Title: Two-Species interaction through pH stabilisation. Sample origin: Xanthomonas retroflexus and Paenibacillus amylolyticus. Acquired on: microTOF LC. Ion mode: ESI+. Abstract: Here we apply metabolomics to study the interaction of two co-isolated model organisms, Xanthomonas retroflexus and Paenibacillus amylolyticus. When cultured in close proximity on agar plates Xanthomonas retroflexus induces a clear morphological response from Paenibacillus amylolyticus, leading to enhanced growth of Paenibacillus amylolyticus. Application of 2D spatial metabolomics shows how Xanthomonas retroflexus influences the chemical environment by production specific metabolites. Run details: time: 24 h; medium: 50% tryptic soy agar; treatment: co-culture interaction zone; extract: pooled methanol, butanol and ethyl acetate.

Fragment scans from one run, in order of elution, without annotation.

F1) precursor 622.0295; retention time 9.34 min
{219.1768, 27}
{331.9592, 31}
{393.9774, 44}
{413.9787, 60}
{455.9873, 57}
{475.9933, 37}
{477.9893, 91}
{540.0041, 177}
{558.0164, 73}
{622.0298, 1000}

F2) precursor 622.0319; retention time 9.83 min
{331.9579, 27}
{393.9720, 62}
{413.9765, 44}
{455.9938, 30}
{475.9927, 43}
{477.9861, 60}
{540.0070, 155}
{541.0047, 28}
{558.0144, 63}
{622.0290, 1000}

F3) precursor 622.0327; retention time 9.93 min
{269.9374, 44}
{351.9633, 30}
{393.9771, 37}
{415.9755, 40}
{455.9938, 31}
{475.9971, 50}
{477.9905, 38}
{540.0069, 155}
{558.0161, 52}
{622.0314, 1000}

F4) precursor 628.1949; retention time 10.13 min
{223.0674, 507}
{225.0475, 306}
{267.0023, 172}
{281.0539, 224}
{285.0126, 424}
{299.0642, 472}
{355.0709, 1000}
{356.0712, 294}
{357.0697, 183}
{359.0300, 212}

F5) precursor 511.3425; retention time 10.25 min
{369.2079, 266}
{370.2130, 55}
{508.2519, 70}
{511.3411, 1000}

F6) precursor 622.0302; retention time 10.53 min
{219.1766, 29}
{248.9171, 31}
{331.9557, 37}
{393.9650, 46}
{415.9708, 40}
{455.9885, 27}
{477.9887, 64}
{540.0065, 167}
{558.0154, 75}
{622.0286, 1000}

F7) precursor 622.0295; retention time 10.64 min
{331.9568, 42}
{393.9731, 50}
{413.9780, 53}
{415.9743, 37}
{455.9897, 37}
{475.9887, 47}
{477.9872, 49}
{540.0023, 192}
{541.0017, 38}
{622.0298, 1000}

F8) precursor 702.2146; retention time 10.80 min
{223.0668, 376}
{225.0484, 213}
{285.0114, 323}
{299.0637, 561}
{300.0651, 177}
{355.0704, 1000}
{356.0728, 396}
{359.0293, 409}
{360.0342, 197}
{429.0868, 169}

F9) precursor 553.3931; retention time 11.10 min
{369.2104, 111}
{497.2764, 156}
{498.2776, 65}
{550.3484, 53}
{551.3734, 228}
{553.3900, 1000}

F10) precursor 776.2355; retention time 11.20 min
{223.0676, 279}
{281.0543, 178}
{285.0121, 232}
{299.0638, 406}
{341.0194, 145}
{355.0714, 1000}
{356.0719, 299}
{357.0701, 162}
{359.0295, 303}
{371.1023, 134}

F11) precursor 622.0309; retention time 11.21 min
{274.9348, 29}
{331.9566, 54}
{393.9700, 48}
{413.9719, 32}
{455.9872, 28}
{475.9884, 33}
{477.9886, 34}
{540.0038, 195}
{558.0189, 34}
{622.0281, 1000}

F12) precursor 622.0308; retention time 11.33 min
{289.9428, 37}
{335.2238, 86}
{393.9620, 39}
{413.9777, 39}
{415.9729, 38}
{475.9930, 47}
{477.9808, 77}
{537.3154, 37}
{540.0035, 143}
{622.0282, 1000}

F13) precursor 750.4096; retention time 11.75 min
{165.1192, 23}
{166.1026, 36}
{693.3527, 57}
{694.3517, 29}
{695.3473, 27}
{709.3813, 1000}
{710.3825, 497}
{711.3806, 515}
{712.3864, 110}
{713.3907, 20}

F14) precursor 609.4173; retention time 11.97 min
{369.2093, 32}
{441.2256, 31}
{609.4144, 1000}

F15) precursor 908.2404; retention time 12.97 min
{223.0685, 263}
{225.0453, 170}
{281.0536, 211}
{285.0130, 223}
{299.0667, 356}
{341.0182, 208}
{355.0703, 1000}
{356.0719, 336}
{359.0304, 375}
{429.0887, 174}

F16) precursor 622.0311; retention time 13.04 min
{331.9604, 34}
{351.9655, 29}
{393.9672, 39}
{415.9737, 28}
{455.9862, 42}
{475.9886, 35}
{477.9891, 48}
{540.0053, 183}
{558.0144, 53}
{622.0288, 1000}

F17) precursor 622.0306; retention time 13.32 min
{287.9520, 26}
{331.9586, 28}
{393.9709, 62}
{413.9759, 30}
{455.9887, 32}
{475.9954, 34}
{477.9900, 60}
{540.0059, 178}
{558.0154, 56}
{622.0301, 1000}

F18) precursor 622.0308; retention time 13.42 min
{351.9619, 21}
{393.9706, 39}
{413.9733, 27}
{415.9705, 32}
{455.9878, 35}
{475.9933, 41}
{477.9875, 62}
{540.0037, 164}
{558.0183, 52}
{622.0297, 1000}

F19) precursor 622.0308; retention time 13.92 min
{331.9554, 25}
{351.9631, 21}
{393.9706, 40}
{413.9740, 27}
{455.9861, 24}
{475.9932, 33}
{477.9850, 54}
{540.0049, 143}
{558.0147, 47}
{622.0283, 1000}

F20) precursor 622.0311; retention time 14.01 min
{331.9585, 40}
{393.9736, 37}
{413.9766, 29}
{415.9729, 19}
{455.9911, 35}
{475.9936, 28}
{477.9894, 65}
{540.0060, 163}
{558.0171, 46}
{622.0309, 1000}
